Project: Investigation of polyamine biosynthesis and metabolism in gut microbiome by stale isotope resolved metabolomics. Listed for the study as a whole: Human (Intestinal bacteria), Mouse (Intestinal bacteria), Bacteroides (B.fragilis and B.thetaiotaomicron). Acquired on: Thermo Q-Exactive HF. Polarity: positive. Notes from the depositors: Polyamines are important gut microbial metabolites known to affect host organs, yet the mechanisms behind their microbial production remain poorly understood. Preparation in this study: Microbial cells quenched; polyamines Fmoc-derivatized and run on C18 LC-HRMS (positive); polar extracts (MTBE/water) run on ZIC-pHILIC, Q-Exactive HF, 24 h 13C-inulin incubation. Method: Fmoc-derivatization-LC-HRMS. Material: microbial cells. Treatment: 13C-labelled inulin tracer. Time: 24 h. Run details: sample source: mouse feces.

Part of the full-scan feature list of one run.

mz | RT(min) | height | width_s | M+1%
136.0213 | 5.91 | 1.9e6 | 11 | -
737.3527 | 5.91 | 8.9e5 | 5 | 49
130.0862 | 5.91 | 6.6e5 | 5 | -
178.0770 | 5.92 | 1.7e6 | 6 | 16
91.0393 | 5.93 | 1.6e6 | 8 | -
130.1225 | 5.93 | 1.2e6 | 10 | -
246.2422 | 5.93 | 2.4e6 | 5 | 17
130.1194 | 5.93 | 8.5e5 | 3 | -
130.1629 | 5.94 | 2.2e6 | 5 | -
668.3096 | 5.94 | 2.9e6 | 6 | 38
102.1279 | 5.95 | 3.6e6 | 5 | -
130.1993 | 5.95 | 7.9e5 | 3 | -
101.0599 | 5.97 | 5.2e6 | 4 | -
81.0704 | 5.97 | 1.9e6 | 6 | -
104.0497 | 5.97 | 3.4e6 | 2 | 9
79.0547 | 5.97 | 1.6e6 | 17 | -
202.2161 | 5.98 | 2.2e6 | 6 | -
612.3094 | 5.98 | 1.0e6 | 5 | -
89.0601 | 5.99 | 4.1e6 | 3 | -
611.3061 | 5.99 | 2.9e6 | 5 | -
114.0914 | 5.99 | 2.3e6 | 3 | -
130.1992 | 5.99 | 9.4e5 | 2 | -
238.0857 | 6.01 | 4.6e6 | 6 | 18
290.2683 | 6.01 | 2.0e6 | 5 | 17
101.0963 | 6.01 | 1.7e6 | 10 | -
91.0393 | 6.01 | 1.6e6 | 3 | -
378.1439 | 6.01 | 1.4e6 | 5 | 25
130.1548 | 6.01 | 2.7e6 | 3 | -
484.2069 | 6.01 | 8.4e5 | 12 | -
525.3386 | 6.01 | 7.2e5 | 7 | -
102.1279 | 6.02 | 3.7e6 | 6 | -
88.1125 | 6.02 | 2.5e6 | 4 | -
747.4056 | 6.02 | 1.3e6 | 7 | 38
130.1539 | 6.02 | 2.4e6 | 10 | -
211.0749 | 6.02 | 7.8e5 | 6 | -
679.8698 | 6.03 | 1.8e6 | 7 | 70
80.0500 | 6.03 | 1.2e6 | 4 | -
131.1563 | 6.03 | 1.1e6 | 5 | -
485.0803 | 6.03 | 7.2e5 | 7 | 22
212.1641 | 6.04 | 9.8e5 | 6 | 16
101.0599 | 6.05 | 5.1e6 | 4 | -
88.1125 | 6.05 | 2.4e6 | 2 | -
101.0963 | 6.05 | 1.6e6 | 4 | -
130.1988 | 6.06 | 8.7e5 | 3 | -
130.1216 | 6.06 | 8.5e5 | 7 | -
89.0601 | 6.07 | 4.0e6 | 6 | -
130.1188 | 6.09 | 8.7e5 | 3 | 11
116.0527 | 6.10 | 1.9e6 | 6 | -
123.1169 | 6.10 | 6.2e5 | 219 | -
130.1548 | 6.11 | 2.9e6 | 2 | -
101.0963 | 6.11 | 1.7e6 | 2 | -
80.0500 | 6.12 | 1.2e6 | 1 | -
498.2226 | 6.12 | 1.1e6 | 6 | 30
88.1126 | 6.13 | 2.5e6 | 3 | -
344.0944 | 6.14 | 3.9e6 | 5 | 23
88.1125 | 6.14 | 2.5e6 | 5 | -
101.0963 | 6.14 | 1.6e6 | 4 | -
118.0863 | 6.14 | 7.7e5 | 55 | -
89.0601 | 6.15 | 4.0e6 | 5 | -
493.7193 | 6.16 | 1.0e6 | 6 | 68
102.1280 | 6.17 | 3.9e6 | 8 | -
114.0914 | 6.18 | 2.4e6 | 5 | -
216.1954 | 6.18 | 1.2e6 | 5 | 13
91.0393 | 6.18 | 1.7e6 | 8 | 7
153.1271 | 6.19 | 2.8e6 | 53 | -
104.0497 | 6.19 | 2.7e6 | 5 | 7
102.1279 | 6.19 | 3.7e6 | 4 | -
136.0213 | 6.19 | 1.9e6 | 10 | -
80.0500 | 6.19 | 1.3e6 | 5 | -
211.0749 | 6.19 | 1.0e6 | 6 | 22
85.0652 | 6.19 | 9.7e5 | 11 | 5
89.0601 | 6.20 | 4.0e6 | 5 | -
116.0527 | 6.21 | 2.0e6 | 7 | 7
578.1250 | 6.23 | 1.0e6 | 7 | -
130.1185 | 6.23 | 9.1e5 | 3 | -
88.1125 | 6.25 | 2.6e6 | 3 | -
114.0914 | 6.25 | 2.4e6 | 5 | -
130.1988 | 6.26 | 8.9e5 | 3 | -
385.1208 | 6.28 | 7.0e5 | 5 | 25
80.0500 | 6.29 | 1.3e6 | 5 | -
130.1538 | 6.29 | 2.5e6 | 7 | -
101.0963 | 6.29 | 1.6e6 | 6 | 8
130.1195 | 6.29 | 8.7e5 | 3 | -
119.0855 | 6.30 | 1.6e6 | 7 | 12
242.2836 | 6.30 | 1.1e6 | 7 | 20
89.0601 | 6.30 | 4.1e6 | 4 | -
116.0527 | 6.31 | 2.0e6 | 4 | -
147.0802 | 6.31 | 6.2e5 | 8 | -
460.1918 | 6.32 | 8.3e5 | 5 | 27
114.0915 | 6.33 | 2.4e6 | 4 | -
80.0500 | 6.33 | 1.4e6 | 3 | -
358.0558 | 6.34 | 8.7e5 | 6 | 23
91.0393 | 6.34 | 1.7e6 | 8 | 3
102.1280 | 6.35 | 3.5e6 | 3 | -
88.1125 | 6.35 | 2.5e6 | 4 | -
89.0601 | 6.35 | 3.9e6 | 2 | -
81.0704 | 6.35 | 2.0e6 | 24 | -
116.0527 | 6.37 | 1.9e6 | 3 | -
101.0600 | 6.38 | 4.2e6 | 2 | -
130.1545 | 6.39 | 2.9e6 | 7 | -
88.1125 | 6.39 | 2.7e6 | 5 | -
130.1188 | 6.39 | 9.5e5 | 2 | -
102.0916 | 6.39 | 8.5e5 | 147 | -
102.1279 | 6.39 | 3.5e6 | 3 | -
136.0213 | 6.39 | 1.9e6 | 3 | -
88.1126 | 6.40 | 2.0e6 | 1 | -
115.1118 | 6.40 | 1.1e6 | 7 | -
101.0963 | 6.41 | 1.6e6 | 4 | -
137.0595 | 6.41 | 7.6e5 | 404 | -
130.1988 | 6.42 | 9.3e5 | 4 | -
108.0526 | 6.42 | 9.1e5 | 4 | -
88.1126 | 6.43 | 2.3e6 | 2 | -
80.0500 | 6.44 | 1.3e6 | 9 | -
130.1197 | 6.45 | 9.2e5 | 2 | -
114.0914 | 6.47 | 2.3e6 | 7 | -
167.9933 | 6.47 | 1.6e6 | 7 | 9
91.0393 | 6.47 | 1.6e6 | 4 | -
588.2804 | 6.47 | 1.3e6 | 6 | 30
130.1182 | 6.47 | 8.7e5 | 1 | -
116.0527 | 6.48 | 1.9e6 | 7 | -
183.9882 | 6.48 | 6.6e5 | 8 | -
130.1543 | 6.50 | 2.8e6 | 7 | -
89.0601 | 6.50 | 4.3e6 | 13 | -
88.1125 | 6.50 | 2.4e6 | 3 | -
79.0548 | 6.50 | 1.6e6 | 10 | -
130.1988 | 6.50 | 1.0e6 | 2 | -
80.0500 | 6.51 | 1.3e6 | 8 | -
316.2721 | 6.51 | 6.4e5 | 5 | -
136.0213 | 6.51 | 2.0e6 | 36 | -
149.9772 | 6.51 | 7.4e5 | 400 | -
104.0497 | 6.53 | 2.8e6 | 11 | -
116.0527 | 6.53 | 1.8e6 | 3 | -
485.7218 | 6.53 | 1.1e6 | 6 | 64
191.0852 | 6.53 | 6.3e5 | 7 | -
183.0802 | 6.54 | 7.2e5 | 118 | -
114.0914 | 6.55 | 2.3e6 | 6 | -
438.2177 | 6.55 | 6.3e5 | 6 | 63
875.4274 | 6.55 | 6.4e5 | 5 | 53
91.0393 | 6.56 | 1.7e6 | 10 | -
130.1984 | 6.57 | 1.0e6 | 4 | -
85.0652 | 6.57 | 9.6e5 | 24 | -
88.1125 | 6.58 | 2.7e6 | 4 | -
131.1559 | 6.58 | 1.3e6 | 5 | -
89.0601 | 6.59 | 4.1e6 | 4 | -
130.1185 | 6.59 | 1.0e6 | 3 | -
465.2125 | 6.60 | 2.9e6 | 6 | 32
114.0914 | 6.60 | 2.2e6 | 8 | -
130.1200 | 6.61 | 8.2e5 | 2 | 16
443.2280 | 6.61 | 6.9e5 | 5 | 26
101.0963 | 6.61 | 1.7e6 | 16 | -
224.1276 | 6.61 | 8.3e5 | 145 | -
102.1280 | 6.62 | 4.1e6 | 4 | -
244.1902 | 6.62 | 4.1e6 | 5 | 14
399.1737 | 6.62 | 4.0e6 | 5 | 20
567.2438 | 6.62 | 7.0e5 | 7 | 26
159.0762 | 6.62 | 6.4e5 | 5 | -
202.0814 | 6.63 | 6.4e5 | 5 | -
195.0801 | 6.63 | 9.3e5 | 8 | 19
381.1437 | 6.63 | 6.9e5 | 5 | -
420.1521 | 6.64 | 1.4e6 | 5 | -
104.0497 | 6.65 | 2.7e6 | 4 | 9
391.1261 | 6.66 | 9.2e5 | 5 | 22
147.0761 | 6.66 | 2.4e6 | 3 | -
102.1279 | 6.67 | 3.6e6 | 3 | -
133.0604 | 6.67 | 1.6e6 | 7 | -
439.2051 | 6.67 | 8.0e5 | 8 | -
358.1381 | 6.67 | 8.2e5 | 6 | 32
355.1280 | 6.68 | 4.3e6 | 6 | 22
242.1129 | 6.69 | 9.8e5 | 7 | -
385.1208 | 6.69 | 3.9e6 | 6 | 26
438.2015 | 6.69 | 2.7e6 | 8 | -
410.1023 | 6.69 | 2.4e6 | 5 | 24
595.2387 | 6.69 | 2.3e6 | 6 | 32
426.0764 | 6.69 | 6.3e5 | 6 | -
104.0497 | 6.70 | 2.8e6 | 2 | -
116.0527 | 6.70 | 1.8e6 | 2 | -
216.1590 | 6.70 | 1.3e6 | 6 | -
115.1118 | 6.70 | 1.2e6 | 8 | -
192.0321 | 6.70 | 9.1e5 | 5 | -
434.1817 | 6.70 | 8.1e5 | 7 | -
89.0601 | 6.71 | 4.2e6 | 7 | -
81.0704 | 6.71 | 2.1e6 | 10 | -
91.0393 | 6.71 | 1.7e6 | 9 | -
324.1223 | 6.71 | 1.1e6 | 6 | 24
166.0530 | 6.71 | 4.9e6 | 6 | 9
149.0263 | 6.71 | 7.1e5 | 6 | -
88.1125 | 6.72 | 2.8e6 | 9 | -
80.0500 | 6.72 | 1.3e6 | 8 | -
433.1783 | 6.73 | 3.1e6 | 7 | -
114.0914 | 6.73 | 2.3e6 | 6 | -
81.0704 | 6.74 | 2.0e6 | 5 | -
582.3235 | 6.74 | 7.3e5 | 6 | -
804.3908 | 6.74 | 2.6e6 | 6 | 48
130.1193 | 6.74 | 9.5e5 | 2 | -
402.6991 | 6.74 | 8.6e5 | 5 | -
211.1800 | 6.75 | 1.0e6 | 5 | -
102.1280 | 6.75 | 3.7e6 | 4 | -
130.1224 | 6.75 | 9.7e5 | 5 | -
130.1547 | 6.76 | 3.2e6 | 13 | 5
130.1997 | 6.76 | 9.1e5 | 2 | -
130.1981 | 6.78 | 9.8e5 | 3 | 6
184.1693 | 6.79 | 6.3e5 | 5 | -
89.0601 | 6.79 | 4.2e6 | 2 | -
102.1279 | 6.79 | 3.6e6 | 3 | -
165.0696 | 6.79 | 3.0e6 | 11 | -
139.1115 | 6.80 | 1.6e6 | 303 | -
193.0645 | 6.80 | 1.4e6 | 11 | 20
292.0962 | 6.80 | 1.2e6 | 6 | 18
88.1125 | 6.81 | 2.8e6 | 4 | -
232.1902 | 6.81 | 1.3e6 | 5 | 21
453.2206 | 6.81 | 7.0e5 | 10 | -
164.0420 | 6.81 | 6.2e5 | 8 | -
234.0908 | 6.81 | 1.4e6 | 6 | -
102.1281 | 6.82 | 3.1e6 | 2 | -
659.2657 | 6.82 | 1.8e6 | 7 | -
81.0704 | 6.83 | 1.8e6 | 2 | -
658.2624 | 6.84 | 2.9e6 | 6 | -
104.0497 | 6.84 | 2.4e6 | 8 | -
114.0914 | 6.84 | 2.4e6 | 7 | -
101.0963 | 6.84 | 1.7e6 | 3 | -
79.0547 | 6.84 | 1.6e6 | 4 | -
662.2764 | 6.84 | 1.4e6 | 6 | -
657.2590 | 6.84 | 6.6e5 | 6 | -
660.2692 | 6.85 | 3.5e6 | 6 | 52
656.2557 | 6.85 | 8.1e5 | 7 | -
682.2509 | 6.85 | 6.2e5 | 6 | 53
88.1125 | 6.85 | 2.9e6 | 2 | -
80.0500 | 6.85 | 1.2e6 | 3 | -
452.2171 | 6.86 | 2.4e6 | 10 | -
130.1193 | 6.86 | 1.0e6 | 4 | -
663.2796 | 6.86 | 9.2e5 | 7 | 64
385.1208 | 6.87 | 4.0e6 | 6 | 22
466.1965 | 6.87 | 2.6e6 | 7 | 30
408.1909 | 6.87 | 1.8e6 | 6 | 27
334.2944 | 6.88 | 1.2e6 | 5 | 21
89.0601 | 6.89 | 4.2e6 | 5 | -
116.0527 | 6.89 | 1.9e6 | 3 | -
130.1543 | 6.89 | 2.9e6 | 4 | -
362.3256 | 6.89 | 1.2e6 | 5 | 23
186.2213 | 6.89 | 1.1e6 | 5 | 16
130.1224 | 6.90 | 1.1e6 | 9 | -
399.1278 | 6.90 | 7.1e5 | 6 | -
516.2068 | 6.90 | 7.0e5 | 6 | -
290.2684 | 6.90 | 3.2e6 | 6 | 19
265.0701 | 6.90 | 6.6e5 | 6 | -
416.1542 | 6.91 | 4.4e6 | 6 | 20
559.0145 | 6.91 | 1.3e6 | 7 | -
130.1993 | 6.91 | 1.0e6 | 2 | -
123.0805 | 6.91 | 6.8e5 | 21 | -
102.1280 | 6.93 | 3.8e6 | 2 | -
81.0704 | 6.93 | 2.0e6 | 8 | -
101.0963 | 6.93 | 1.7e6 | 4 | -
87.0809 | 6.93 | 8.8e5 | 150 | -
850.3782 | 6.95 | 1.8e6 | 5 | 49
258.1443 | 6.95 | 7.7e5 | 5 | -
628.3108 | 6.95 | 6.8e5 | 4 | 44
102.1280 | 6.96 | 3.6e6 | 4 | -
101.0600 | 6.96 | 4.8e6 | 2 | -
130.1224 | 6.97 | 9.9e5 | 9 | -
130.1541 | 6.98 | 2.8e6 | 4 | -
114.0914 | 6.98 | 2.4e6 | 4 | -
116.0527 | 6.98 | 2.0e6 | 4 | -
399.1815 | 6.98 | 1.2e6 | 6 | 21
130.1197 | 6.98 | 1.0e6 | 2 | 11
89.0601 | 6.99 | 4.0e6 | 24 | 7
130.1540 | 6.99 | 2.6e6 | 5 | -
104.0497 | 6.99 | 2.4e6 | 5 | 9
238.0856 | 7.00 | 1.5e6 | 6 | 19
502.1938 | 7.00 | 1.1e6 | 7 | 31
148.0600 | 7.01 | 1.9e6 | 2 | -
79.0547 | 7.01 | 1.6e6 | 8 | -
130.1992 | 7.01 | 1.0e6 | 2 | -
195.0801 | 7.01 | 1.8e6 | 7 | 17
130.1641 | 7.02 | 2.8e6 | 83 | -
131.1566 | 7.02 | 1.2e6 | 2 | -
127.1118 | 7.02 | 7.9e5 | 401 | -
130.1976 | 7.02 | 8.8e5 | 4 | -
129.0909 | 7.02 | 6.2e5 | 7 | -
81.0703 | 7.03 | 2.3e6 | 3 | -
85.0652 | 7.03 | 1.1e6 | 9 | -
337.2001 | 7.03 | 9.4e5 | 6 | -
386.2527 | 7.03 | 8.2e5 | 4 | 22
328.1535 | 7.04 | 3.6e6 | 7 | 20
149.0958 | 7.04 | 2.7e6 | 6 | 11
372.2371 | 7.04 | 2.5e6 | 5 | -
731.3958 | 7.04 | 2.1e6 | 5 | 48
127.0753 | 7.04 | 2.0e6 | 5 | 12
109.0649 | 7.04 | 6.7e5 | 8 | -
83.0860 | 7.04 | 6.3e5 | 48 | -
133.1009 | 7.04 | 2.4e6 | 6 | 13
111.0805 | 7.04 | 1.6e6 | 7 | 5
153.0907 | 7.05 | 4.2e6 | 6 | 11
377.1924 | 7.05 | 3.4e6 | 6 | 19
101.0599 | 7.05 | 5.2e6 | 4 | -
102.1279 | 7.05 | 3.5e6 | 2 | -
150.0394 | 7.05 | 2.5e6 | 6 | -
80.0500 | 7.05 | 1.3e6 | 5 | -
125.0960 | 7.05 | 8.9e5 | 8 | -
190.1151 | 7.05 | 6.4e5 | 6 | -
106.0500 | 7.06 | 5.2e6 | 5 | 6
147.0801 | 7.06 | 1.7e6 | 6 | 14
284.1278 | 7.06 | 1.1e6 | 5 | 26
135.0803 | 7.06 | 7.0e5 | 8 | -
328.1171 | 7.06 | 4.4e6 | 6 | 25
131.1559 | 7.06 | 1.6e6 | 13 | -
852.3903 | 7.06 | 1.2e6 | 6 | 50
393.1663 | 7.06 | 9.9e5 | 5 | -
426.6990 | 7.06 | 7.1e5 | 6 | 59
371.2055 | 7.06 | 6.7e5 | 5 | 27
88.0397 | 7.06 | 6.5e5 | 7 | -
102.1279 | 7.07 | 3.8e6 | 1 | -
130.1188 | 7.07 | 1.1e6 | 5 | 7
422.2064 | 7.08 | 1.7e6 | 7 | 26
98.5123 | 7.08 | 6.5e5 | 9 | -
130.1549 | 7.09 | 3.1e6 | 5 | -
100.0395 | 7.09 | 2.4e6 | 2 | -
130.1987 | 7.09 | 1.1e6 | 11 | -
437.1335 | 7.09 | 8.0e5 | 5 | 32
130.1641 | 7.11 | 3.1e6 | 14 | -
114.0914 | 7.12 | 2.4e6 | 9 | -
484.2068 | 7.12 | 1.5e6 | 6 | 34
149.0594 | 7.12 | 7.3e5 | 7 | -
389.1884 | 7.12 | 7.0e5 | 4 | 13
101.0599 | 7.12 | 5.2e6 | 4 | -
344.1307 | 7.12 | 4.9e6 | 5 | 20
148.0424 | 7.12 | 6.3e5 | 5 | -
102.1279 | 7.13 | 3.9e6 | 9 | -
91.0393 | 7.13 | 1.8e6 | 34 | -
397.1749 | 7.13 | 1.8e6 | 10 | -
400.1857 | 7.13 | 2.5e6 | 5 | 28
249.0492 | 7.14 | 7.7e5 | 5 | 12
377.1099 | 7.14 | 4.0e6 | 5 | 20
88.1125 | 7.15 | 2.8e6 | 3 | -
200.2369 | 7.15 | 8.9e5 | 5 | -
356.1121 | 7.16 | 2.5e6 | 7 | 27
359.1220 | 7.16 | 1.1e6 | 5 | 28
393.0839 | 7.16 | 6.7e5 | 5 | 30
134.0445 | 7.16 | 3.6e6 | 7 | 10
414.2008 | 7.16 | 1.0e6 | 6 | -
87.0445 | 7.17 | 2.6e6 | 2 | -
178.0773 | 7.17 | 2.2e6 | 8 | -
178.0343 | 7.17 | 1.4e6 | 7 | -
137.0545 | 7.17 | 1.3e6 | 6 | 15
149.0596 | 7.17 | 6.2e5 | 3 | -
413.1972 | 7.18 | 4.4e6 | 6 | -
88.1125 | 7.18 | 2.9e6 | 3 | -
197.0667 | 7.18 | 6.3e5 | 7 | -
411.1905 | 7.18 | 4.2e6 | 6 | 38
434.2065 | 7.18 | 2.5e6 | 5 | 27
399.1816 | 7.18 | 1.8e6 | 5 | -
393.1128 | 7.18 | 1.3e6 | 8 | 35
433.1725 | 7.18 | 8.8e5 | 5 | -
435.1793 | 7.18 | 8.6e5 | 5 | -
134.0631 | 7.18 | 7.4e5 | 5 | -
421.1635 | 7.18 | 6.1e5 | 5 | -
373.1378 | 7.20 | 2.5e6 | 7 | -
375.1444 | 7.20 | 1.9e6 | 7 | -
153.0769 | 7.20 | 1.8e6 | 6 | -
133.0597 | 7.20 | 1.3e6 | 6 | -
195.0600 | 7.20 | 7.2e5 | 6 | -
484.7140 | 7.20 | 6.5e5 | 6 | -
326.1379 | 7.21 | 4.2e6 | 7 | 24
387.1541 | 7.21 | 3.5e6 | 6 | 23
84.0448 | 7.21 | 3.1e6 | 7 | 8
102.0552 | 7.21 | 1.9e6 | 6 | -
151.0702 | 7.21 | 1.8e6 | 5 | -
131.0530 | 7.21 | 1.8e6 | 5 | 12
135.0665 | 7.21 | 1.1e6 | 7 | -
152.0735 | 7.21 | 9.9e5 | 7 | -
153.1271 | 7.21 | 2.8e6 | 10 | -
374.1411 | 7.21 | 1.5e6 | 7 | -
132.0562 | 7.21 | 1.1e6 | 7 | -
241.1329 | 7.21 | 1.1e6 | 7 | -
174.0394 | 7.21 | 9.9e5 | 6 | -
213.5461 | 7.21 | 6.5e5 | 4 | 16
101.0599 | 7.22 | 5.1e6 | 4 | -
415.1854 | 7.22 | 1.2e6 | 9 | 30
281.0410 | 7.22 | 8.8e5 | 6 | -
459.1211 | 7.22 | 4.2e6 | 5 | 24
116.0527 | 7.22 | 2.0e6 | 19 | -
237.0534 | 7.22 | 1.3e6 | 6 | -
354.1804 | 7.22 | 1.2e6 | 5 | 30
369.1437 | 7.22 | 1.1e6 | 6 | 34
481.1031 | 7.22 | 1.1e6 | 5 | 30
408.0836 | 7.22 | 1.1e6 | 8 | 29
266.1170 | 7.22 | 6.4e5 | 7 | 18
102.1279 | 7.23 | 3.7e6 | 2 | -
897.4200 | 7.23 | 7.3e5 | 7 | -
195.0800 | 7.24 | 1.0e6 | 8 | 18
491.0932 | 7.24 | 7.5e5 | 7 | -
118.0862 | 7.24 | 7.6e5 | 64 | -
130.1184 | 7.25 | 1.0e6 | 4 | -
149.0594 | 7.25 | 6.2e5 | 4 | -
130.1541 | 7.26 | 2.7e6 | 6 | -
416.1541 | 7.26 | 1.7e6 | 6 | 21
896.4169 | 7.26 | 1.3e6 | 7 | -
918.3986 | 7.26 | 1.0e6 | 5 | 55
113.0962 | 7.26 | 6.2e5 | 80 | -
102.1280 | 7.26 | 3.5e6 | 2 | -
448.7122 | 7.26 | 7.1e5 | 6 | 22
